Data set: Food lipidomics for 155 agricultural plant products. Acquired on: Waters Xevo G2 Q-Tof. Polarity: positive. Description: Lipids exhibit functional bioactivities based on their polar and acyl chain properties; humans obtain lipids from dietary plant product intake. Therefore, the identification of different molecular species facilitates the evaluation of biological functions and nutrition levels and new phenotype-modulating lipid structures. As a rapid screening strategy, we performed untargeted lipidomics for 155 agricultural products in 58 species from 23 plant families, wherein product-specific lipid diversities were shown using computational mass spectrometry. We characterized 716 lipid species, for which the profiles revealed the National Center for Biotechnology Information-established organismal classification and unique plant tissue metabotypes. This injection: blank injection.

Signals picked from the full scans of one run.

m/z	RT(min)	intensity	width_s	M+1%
156.108	9.67	2.7e2	2	-
881.837	9.67	2.5e2	1	-
251.177	9.67	1.8e2	2	-
155.115	9.68	3.4e2	2	-
822.766	9.68	1.7e2	2	-
111.087	9.69	1.8e2	2	-
450.373	9.69	1.7e2	3	-
158.153	9.69	2.8e2	3	-
155.124	9.69	2.5e2	3	-
248.166	9.69	2.4e2	2	-
371.315	9.70	1.7e2	2	-
517.298	9.70	1.6e2	5	-
195.121	9.71	2.0e2	2	-
392.281	9.72	3.5e2	2	-
207.161	9.72	2.4e2	2	-
198.163	9.72	2.0e2	1	-
167.031	9.72	5.1e2	2	-
139.078	9.72	3.9e2	1	-
139.119	9.72	3.5e2	3	-
219.176	9.72	2.1e2	2	-
183.148	9.72	5.5e2	6	-
880.838	9.72	3.1e2	2	-
301.215	9.73	4.2e2	3	-
880.867	9.73	2.0e2	2	-
251.166	9.73	1.7e2	3	-
279.153	9.73	3.9e2	2	-
865.825	9.73	2.3e2	2	-
139.124	9.74	3.5e2	2	-
142.120	9.75	3.4e2	7	-
167.037	9.75	2.8e2	3	-
171.148	9.75	5.0e2	2	-
142.126	9.75	3.8e2	2	-
198.159	9.75	1.7e2	4	-
128.106	9.75	4.8e2	6	-
155.121	9.75	2.4e2	2	-
449.334	9.75	1.9e2	1	-
183.148	9.76	5.3e2	5	-
129.102	9.76	4.8e2	2	-
450.357	9.76	2.6e2	3	-
392.293	9.76	3.2e2	2	-
158.154	9.76	1.7e2	4	-
125.106	9.77	4.0e2	1	-
850.797	9.77	1.9e2	3	-
171.135	9.77	1.7e2	2	-
153.098	9.78	1.7e2	4	-
151.124	9.78	4.7e2	4	-
156.135	9.78	3.2e2	3	-
251.130	9.78	2.6e2	2	-
427.369	9.78	2.0e2	3	-
279.155	9.79	5.3e2	2	-
167.034	9.79	2.9e2	3	-
142.121	9.79	2.8e2	2	-
128.104	9.79	2.8e2	2	-
111.090	9.79	2.7e2	3	-
125.104	9.79	2.4e2	2	-
251.175	9.80	2.1e2	2	-
906.869	9.80	3.2e2	3	-
129.102	9.81	4.5e2	4	-
111.110	9.81	1.6e2	2	-
151.119	9.81	5.1e2	2	-
125.111	9.82	2.2e2	6	-
450.340	9.82	1.9e2	1	-
139.122	9.82	3.9e2	2	-
207.157	9.82	3.2e2	3	-
170.155	9.82	2.2e2	3	-
301.215	9.82	4.5e2	5	-
128.101	9.82	3.4e2	2	-
217.106	9.82	3.4e2	2	-
428.376	9.82	1.8e2	3	-
219.169	9.83	3.8e2	3	-
165.136	9.84	3.8e2	1	-
188.201	9.84	2.4e2	2	-
153.140	9.84	1.9e2	2	-
228.198	9.84	1.8e2	2	-
237.178	9.85	2.8e2	3	-
371.320	9.85	1.6e2	2	-
114.091	9.85	2.4e2	2	-
171.136	9.85	4.6e2	2	-
198.155	9.86	2.0e2	3	-
171.149	9.87	5.6e2	2	-
128.106	9.87	3.4e2	3	-
137.105	9.87	2.7e2	3	-
199.170	9.87	5.5e2	5	-
877.803	9.87	4.1e2	3	-
167.036	9.87	3.5e2	2	-
933.872	9.87	2.0e2	2	-
156.138	9.88	2.6e2	2	-
163.131	9.88	2.2e2	2	-
217.103	9.88	2.2e2	3	-
371.314	9.88	2.1e2	2	-
839.793	9.88	2.8e2	2	-
111.088	9.88	1.6e2	2	-
219.175	9.89	1.9e2	2	-
209.075	9.89	1.8e2	2	-
155.110	9.89	3.0e2	3	-
207.160	9.89	2.6e2	2	-
156.135	9.90	2.8e2	2	-
167.030	9.90	4.6e2	5	-
139.120	9.90	3.6e2	3	-
428.387	9.90	3.1e2	2	-
